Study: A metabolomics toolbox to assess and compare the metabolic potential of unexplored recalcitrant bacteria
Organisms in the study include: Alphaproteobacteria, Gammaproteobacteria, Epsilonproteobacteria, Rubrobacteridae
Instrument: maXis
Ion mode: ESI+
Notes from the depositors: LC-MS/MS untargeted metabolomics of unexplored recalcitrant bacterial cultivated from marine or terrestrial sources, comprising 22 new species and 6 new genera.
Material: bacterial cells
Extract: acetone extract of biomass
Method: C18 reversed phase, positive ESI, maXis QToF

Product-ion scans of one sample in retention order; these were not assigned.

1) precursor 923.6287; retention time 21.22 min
| m/z | rel. int. |
|---|---|
| 639.3539 | 1 |
| 921.6155 | 2 |
| 923.6292 | 100 |

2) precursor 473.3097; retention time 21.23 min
| m/z | rel. int. |
|---|---|
| 472.3022 | 3 |
| 473.3092 | 100 |
| 473.3459 | 6 |

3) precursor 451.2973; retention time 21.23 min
| m/z | rel. int. |
|---|---|
| 282.2789 | 5 |
| 451.2953 | 100 |

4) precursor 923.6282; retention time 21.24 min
| m/z | rel. int. |
|---|---|
| 226.9515 | 1 |
| 639.3544 | 1 |
| 921.6120 | 2 |
| 923.6284 | 100 |

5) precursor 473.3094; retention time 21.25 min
| m/z | rel. int. |
|---|---|
| 200.9535 | 1 |
| 473.3093 | 100 |

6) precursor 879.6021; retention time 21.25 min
| m/z | rel. int. |
|---|---|
| 877.5838 | 6 |
| 879.6031 | 100 |

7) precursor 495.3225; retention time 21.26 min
| m/z | rel. int. |
|---|---|
| 90.9774 | 1 |
| 226.9527 | 4 |
| 495.3222 | 100 |

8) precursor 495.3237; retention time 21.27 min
| m/z | rel. int. |
|---|---|
| 90.9761 | 1 |
| 158.9650 | 1 |
| 226.9528 | 3 |
| 495.3224 | 100 |

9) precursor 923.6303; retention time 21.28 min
| m/z | rel. int. |
|---|---|
| 639.3549 | 2 |
| 921.6094 | 5 |
| 923.6290 | 100 |

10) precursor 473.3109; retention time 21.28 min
| m/z | rel. int. |
|---|---|
| 200.9524 | 2 |
| 473.3098 | 100 |

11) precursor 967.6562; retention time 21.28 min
| m/z | rel. int. |
|---|---|
| 683.3808 | 2 |
| 965.6391 | 4 |
| 967.6550 | 100 |

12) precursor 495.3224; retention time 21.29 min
| m/z | rel. int. |
|---|---|
| 90.9772 | 1 |
| 226.9515 | 2 |
| 311.2952 | 1 |
| 495.3226 | 100 |

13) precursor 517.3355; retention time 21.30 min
| m/z | rel. int. |
|---|---|
| 311.2959 | 1 |
| 517.3353 | 100 |

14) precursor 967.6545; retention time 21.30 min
| m/z | rel. int. |
|---|---|
| 965.6431 | 4 |
| 967.6563 | 100 |

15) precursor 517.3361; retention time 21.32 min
| m/z | rel. int. |
|---|---|
| 311.2932 | 1 |
| 514.9888 | 1 |
| 517.3350 | 100 |

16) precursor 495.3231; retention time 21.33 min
| m/z | rel. int. |
|---|---|
| 90.9765 | 2 |
| 226.9521 | 3 |
| 495.3217 | 100 |

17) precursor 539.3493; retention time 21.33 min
| m/z | rel. int. |
|---|---|
| 265.9626 | 2 |
| 311.2955 | 2 |
| 539.3482 | 100 |

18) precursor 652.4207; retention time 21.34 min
| m/z | rel. int. |
|---|---|
| 650.4069 | 7 |
| 652.4184 | 100 |

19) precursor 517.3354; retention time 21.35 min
| m/z | rel. int. |
|---|---|
| 311.2941 | 1 |
| 515.3239 | 1 |
| 517.3353 | 100 |

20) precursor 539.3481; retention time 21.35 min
| m/z | rel. int. |
|---|---|
| 265.9626 | 1 |
| 311.2962 | 2 |
| 508.3318 | 1 |
| 539.3483 | 100 |

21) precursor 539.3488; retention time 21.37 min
| m/z | rel. int. |
|---|---|
| 265.9629 | 1 |
| 311.2952 | 2 |
| 508.3305 | 1 |
| 539.3488 | 100 |

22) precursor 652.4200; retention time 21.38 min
| m/z | rel. int. |
|---|---|
| 412.2090 | 3 |
| 650.4277 | 3 |
| 652.4204 | 100 |

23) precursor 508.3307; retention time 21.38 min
| m/z | rel. int. |
|---|---|
| 507.3296 | 10 |
| 508.3293 | 100 |

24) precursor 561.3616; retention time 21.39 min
| m/z | rel. int. |
|---|---|
| 311.2946 | 2 |
| 561.3615 | 100 |

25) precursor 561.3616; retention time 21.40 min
| m/z | rel. int. |
|---|---|
| 311.2957 | 2 |
| 561.3618 | 100 |

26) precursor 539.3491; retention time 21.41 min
| m/z | rel. int. |
|---|---|
| 311.2955 | 2 |
| 539.3483 | 100 |

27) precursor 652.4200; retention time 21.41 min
| m/z | rel. int. |
|---|---|
| 398.2345 | 3 |
| 650.4080 | 2 |
| 652.4200 | 100 |

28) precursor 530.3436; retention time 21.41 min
| m/z | rel. int. |
|---|---|
| 529.3311 | 8 |
| 529.6650 | 6 |
| 530.0006 | 3 |
| 530.3433 | 100 |

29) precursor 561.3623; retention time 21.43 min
| m/z | rel. int. |
|---|---|
| 311.2937 | 1 |
| 530.3453 | 1 |
| 561.3615 | 100 |

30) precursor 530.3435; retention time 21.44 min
| m/z | rel. int. |
|---|---|
| 529.3322 | 4 |
| 529.6663 | 3 |
| 530.3428 | 100 |

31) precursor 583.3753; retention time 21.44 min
| m/z | rel. int. |
|---|---|
| 582.3660 | 3 |
| 583.3741 | 100 |

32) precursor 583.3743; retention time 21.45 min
| m/z | rel. int. |
|---|---|
| 311.2944 | 2 |
| 552.3558 | 2 |
| 583.3742 | 100 |

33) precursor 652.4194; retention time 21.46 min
| m/z | rel. int. |
|---|---|
| 398.2350 | 3 |
| 412.2087 | 2 |
| 416.2449 | 3 |
| 650.4055 | 2 |
| 652.4202 | 100 |

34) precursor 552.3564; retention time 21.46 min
| m/z | rel. int. |
|---|---|
| 551.3577 | 9 |
| 552.3564 | 100 |

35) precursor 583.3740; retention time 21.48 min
| m/z | rel. int. |
|---|---|
| 311.2942 | 2 |
| 552.3558 | 1 |
| 583.3740 | 100 |

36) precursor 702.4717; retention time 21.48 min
| m/z | rel. int. |
|---|---|
| 420.2145 | 18 |
| 632.3939 | 3 |
| 685.4517 | 8 |
| 685.9532 | 5 |
| 702.4711 | 100 |

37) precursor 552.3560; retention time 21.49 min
| m/z | rel. int. |
|---|---|
| 551.3548 | 12 |
| 552.3558 | 100 |

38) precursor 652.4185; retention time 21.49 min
| m/z | rel. int. |
|---|---|
| 178.0139 | 2 |
| 398.2353 | 3 |
| 416.2453 | 3 |
| 649.9219 | 2 |
| 650.4041 | 4 |
| 652.4193 | 100 |

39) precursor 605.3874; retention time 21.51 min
| m/z | rel. int. |
|---|---|
| 250.2523 | 3 |
| 332.2261 | 4 |
| 350.2371 | 4 |
| 572.4351 | 6 |
| 590.4467 | 6 |
| 605.3874 | 100 |

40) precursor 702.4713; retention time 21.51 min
| m/z | rel. int. |
|---|---|
| 420.2162 | 18 |
| 632.3934 | 3 |
| 685.4493 | 9 |
| 685.9528 | 11 |
| 686.4549 | 5 |
| 702.4724 | 100 |

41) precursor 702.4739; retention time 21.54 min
| m/z | rel. int. |
|---|---|
| 420.2155 | 19 |
| 421.2169 | 3 |
| 685.4503 | 11 |
| 685.9514 | 13 |
| 686.4546 | 4 |
| 702.4713 | 100 |

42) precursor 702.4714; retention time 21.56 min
| m/z | rel. int. |
|---|---|
| 420.2164 | 21 |
| 421.2203 | 4 |
| 685.4503 | 10 |
| 685.9537 | 8 |
| 686.4551 | 4 |
| 702.4725 | 100 |

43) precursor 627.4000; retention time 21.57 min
| m/z | rel. int. |
|---|---|
| 390.2298 | 4 |
| 514.4603 | 6 |
| 594.4168 | 7 |
| 612.4277 | 13 |
| 627.4026 | 100 |

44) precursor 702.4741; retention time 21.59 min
| m/z | rel. int. |
|---|---|
| 420.2162 | 20 |
| 421.2206 | 5 |
| 685.4493 | 10 |
| 685.9514 | 9 |
| 702.4718 | 100 |

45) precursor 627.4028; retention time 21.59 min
| m/z | rel. int. |
|---|---|
| 514.4620 | 5 |
| 594.4165 | 5 |
| 612.4269 | 10 |
| 627.4022 | 100 |

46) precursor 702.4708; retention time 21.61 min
| m/z | rel. int. |
|---|---|
| 420.2161 | 19 |
| 421.2185 | 5 |
| 685.4503 | 10 |
| 685.9501 | 7 |
| 702.4713 | 100 |

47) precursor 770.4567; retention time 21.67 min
| m/z | rel. int. |
|---|---|
| 195.0033 | 20 |
| 420.2157 | 10 |
| 421.2198 | 5 |
| 702.4716 | 100 |
| 703.4750 | 42 |
| 704.4781 | 11 |
| 751.4925 | 6 |

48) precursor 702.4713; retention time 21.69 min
| m/z | rel. int. |
|---|---|
| 420.2162 | 18 |
| 421.2190 | 3 |
| 446.2307 | 2 |
| 685.4504 | 2 |
| 702.4717 | 100 |

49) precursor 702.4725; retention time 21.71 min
| m/z | rel. int. |
|---|---|
| 420.2163 | 23 |
| 421.2201 | 3 |
| 446.2331 | 2 |
| 685.4500 | 2 |
| 702.4715 | 100 |

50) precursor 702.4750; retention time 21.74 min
| m/z | rel. int. |
|---|---|
| 420.2158 | 21 |
| 421.2208 | 3 |
| 634.4090 | 3 |
| 702.4709 | 100 |

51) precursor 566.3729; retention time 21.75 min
| m/z | rel. int. |
|---|---|
| 209.1321 | 5 |
| 566.3715 | 100 |

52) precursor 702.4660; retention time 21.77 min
| m/z | rel. int. |
|---|---|
| 420.2154 | 19 |
| 421.2188 | 4 |
| 446.2301 | 2 |
| 634.4083 | 5 |
| 635.4115 | 1 |
| 702.4711 | 100 |

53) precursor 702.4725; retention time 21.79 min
| m/z | rel. int. |
|---|---|
| 420.2162 | 19 |
| 421.2199 | 4 |
| 446.2301 | 1 |
| 634.4091 | 6 |
| 635.4130 | 2 |
| 702.4721 | 100 |

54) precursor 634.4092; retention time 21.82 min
| m/z | rel. int. |
|---|---|
| 138.0230 | 8 |
| 156.0329 | 16 |
| 376.2529 | 5 |
| 634.4103 | 100 |

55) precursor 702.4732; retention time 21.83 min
| m/z | rel. int. |
|---|---|
| 420.2148 | 18 |
| 421.2190 | 4 |
| 446.2311 | 2 |
| 634.4069 | 9 |
| 635.4117 | 3 |
| 702.4705 | 100 |

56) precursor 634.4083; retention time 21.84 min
| m/z | rel. int. |
|---|---|
| 156.0329 | 13 |
| 376.2509 | 5 |
| 634.4080 | 100 |

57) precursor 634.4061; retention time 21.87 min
| m/z | rel. int. |
|---|---|
| 156.0324 | 11 |
| 376.2515 | 3 |
| 634.4082 | 100 |

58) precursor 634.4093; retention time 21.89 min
| m/z | rel. int. |
|---|---|
| 138.0211 | 4 |
| 156.0327 | 7 |
| 632.4196 | 7 |
| 634.4088 | 100 |

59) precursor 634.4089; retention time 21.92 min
| m/z | rel. int. |
|---|---|
| 156.0325 | 7 |
| 632.4189 | 14 |
| 634.4080 | 100 |

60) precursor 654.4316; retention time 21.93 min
| m/z | rel. int. |
|---|---|
| 416.2433 | 5 |
| 652.4191 | 9 |
| 654.4316 | 100 |

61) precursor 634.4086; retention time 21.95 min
| m/z | rel. int. |
|---|---|
| 156.0328 | 4 |
| 632.4177 | 19 |
| 634.4083 | 100 |

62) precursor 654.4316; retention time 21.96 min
| m/z | rel. int. |
|---|---|
| 416.2455 | 10 |
| 652.4200 | 5 |
| 654.4330 | 100 |

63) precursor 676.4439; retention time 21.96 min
| m/z | rel. int. |
|---|---|
| 416.2442 | 3 |
| 420.2166 | 15 |
| 421.2180 | 3 |
| 634.4091 | 8 |
| 635.4116 | 3 |
| 676.4517 | 100 |

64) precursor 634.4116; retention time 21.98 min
| m/z | rel. int. |
|---|---|
| 156.0328 | 5 |
| 632.4156 | 16 |
| 634.4092 | 100 |

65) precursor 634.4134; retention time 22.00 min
| m/z | rel. int. |
|---|---|
| 156.0331 | 3 |
| 632.4173 | 10 |
| 634.4091 | 100 |

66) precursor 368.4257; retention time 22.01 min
| m/z | rel. int. |
|---|---|
| 368.4265 | 100 |

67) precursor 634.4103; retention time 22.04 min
| m/z | rel. int. |
|---|---|
| 156.0327 | 3 |
| 632.4210 | 4 |
| 634.4095 | 100 |

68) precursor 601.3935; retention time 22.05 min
| m/z | rel. int. |
|---|---|
| 601.3934 | 100 |
| 601.4652 | 10 |

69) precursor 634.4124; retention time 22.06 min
| m/z | rel. int. |
|---|---|
| 156.0328 | 2 |
| 631.9152 | 2 |
| 632.4193 | 6 |
| 634.4095 | 100 |

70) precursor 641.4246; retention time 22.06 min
| m/z | rel. int. |
|---|---|
| 639.4084 | 5 |
| 641.4240 | 100 |

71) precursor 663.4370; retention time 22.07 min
| m/z | rel. int. |
|---|---|
| 661.4731 | 2 |
| 663.4365 | 100 |

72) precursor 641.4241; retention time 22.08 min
| m/z | rel. int. |
|---|---|
| 639.4125 | 3 |
| 641.4232 | 100 |

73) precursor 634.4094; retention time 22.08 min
| m/z | rel. int. |
|---|---|
| 156.0341 | 2 |
| 394.1992 | 2 |
| 631.9141 | 4 |
| 632.4167 | 10 |
| 634.4097 | 100 |

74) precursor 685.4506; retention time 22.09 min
| m/z | rel. int. |
|---|---|
| 620.3938 | 3 |
| 683.4360 | 3 |
| 685.4498 | 100 |

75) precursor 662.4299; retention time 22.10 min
| m/z | rel. int. |
|---|---|
| 659.9335 | 3 |
| 660.4350 | 2 |
| 662.4295 | 100 |

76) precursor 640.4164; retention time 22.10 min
| m/z | rel. int. |
|---|---|
| 637.9227 | 5 |
| 638.4254 | 3 |
| 640.4156 | 100 |

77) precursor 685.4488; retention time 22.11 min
| m/z | rel. int. |
|---|---|
| 683.4331 | 3 |
| 685.4486 | 100 |

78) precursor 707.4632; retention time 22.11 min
| m/z | rel. int. |
|---|---|
| 705.4790 | 5 |
| 707.4632 | 100 |

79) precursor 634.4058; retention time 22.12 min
| m/z | rel. int. |
|---|---|
| 394.2009 | 2 |
| 631.9126 | 3 |
| 632.4206 | 4 |
| 634.4087 | 100 |

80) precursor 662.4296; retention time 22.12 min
| m/z | rel. int. |
|---|---|
| 659.9363 | 2 |
| 660.4385 | 2 |
| 662.4295 | 100 |

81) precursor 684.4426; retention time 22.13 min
| m/z | rel. int. |
|---|---|
| 683.4374 | 4 |
| 684.4420 | 100 |

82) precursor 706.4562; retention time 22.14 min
| m/z | rel. int. |
|---|---|
| 309.2787 | 3 |
| 636.4124 | 3 |
| 703.9631 | 2 |
| 704.4757 | 17 |
| 706.4562 | 100 |

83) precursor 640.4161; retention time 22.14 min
| m/z | rel. int. |
|---|---|
| 638.4139 | 4 |
| 640.4169 | 100 |

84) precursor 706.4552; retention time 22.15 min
| m/z | rel. int. |
|---|---|
| 636.4156 | 3 |
| 637.4133 | 2 |
| 703.9592 | 2 |
| 704.4742 | 12 |
| 706.4556 | 100 |

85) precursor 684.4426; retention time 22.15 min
| m/z | rel. int. |
|---|---|
| 681.9474 | 2 |
| 684.4429 | 100 |

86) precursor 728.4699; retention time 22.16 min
| m/z | rel. int. |
|---|---|
| 446.2311 | 5 |
| 728.4709 | 100 |

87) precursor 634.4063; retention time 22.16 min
| m/z | rel. int. |
|---|---|
| 633.4543 | 2 |
| 634.4092 | 100 |

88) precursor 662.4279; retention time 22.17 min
| m/z | rel. int. |
|---|---|
| 661.4781 | 6 |
| 662.4301 | 100 |

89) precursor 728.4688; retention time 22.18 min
| m/z | rel. int. |
|---|---|
| 446.2304 | 4 |
| 725.9714 | 2 |
| 728.4695 | 100 |

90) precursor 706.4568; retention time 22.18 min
| m/z | rel. int. |
|---|---|
| 422.2172 | 2 |
| 636.4111 | 6 |
| 703.9620 | 3 |
| 704.4743 | 16 |
| 706.4554 | 100 |

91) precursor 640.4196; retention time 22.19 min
| m/z | rel. int. |
|---|---|
| 639.4102 | 7 |
| 640.4171 | 100 |
| 640.9187 | 81 |

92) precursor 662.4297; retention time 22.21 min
| m/z | rel. int. |
|---|---|
| 661.4751 | 13 |
| 662.4299 | 100 |
| 662.4789 | 6 |

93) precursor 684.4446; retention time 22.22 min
| m/z | rel. int. |
|---|---|
| 683.4519 | 4 |
| 684.4417 | 100 |
| 684.9442 | 88 |

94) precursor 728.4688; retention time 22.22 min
| m/z | rel. int. |
|---|---|
| 446.2316 | 6 |
| 728.4701 | 100 |

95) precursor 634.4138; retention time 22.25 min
| m/z | rel. int. |
|---|---|
| 631.9119 | 3 |
| 632.4156 | 3 |
| 634.4091 | 100 |

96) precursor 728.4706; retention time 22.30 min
| m/z | rel. int. |
|---|---|
| 446.2322 | 13 |
| 728.4699 | 100 |

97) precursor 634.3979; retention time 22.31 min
| m/z | rel. int. |
|---|---|
| 633.4240 | 2 |
| 633.4544 | 2 |
| 634.4084 | 100 |

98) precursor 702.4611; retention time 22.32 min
| m/z | rel. int. |
|---|---|
| 420.2151 | 20 |
| 421.2190 | 5 |
| 634.4081 | 53 |
| 635.4117 | 23 |
| 636.4119 | 4 |
| 702.4706 | 100 |

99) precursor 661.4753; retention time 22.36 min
| m/z | rel. int. |
|---|---|
| 574.4450 | 3 |
| 661.4754 | 100 |

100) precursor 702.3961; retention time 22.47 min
| m/z | rel. int. |
|---|---|
| 394.1993 | 13 |
| 395.2028 | 4 |
| 420.2152 | 41 |
| 421.2185 | 7 |
| 634.4089 | 100 |
| 635.4116 | 38 |
| 636.4129 | 10 |
| 699.9575 | 4 |
| 702.3957 | 5 |
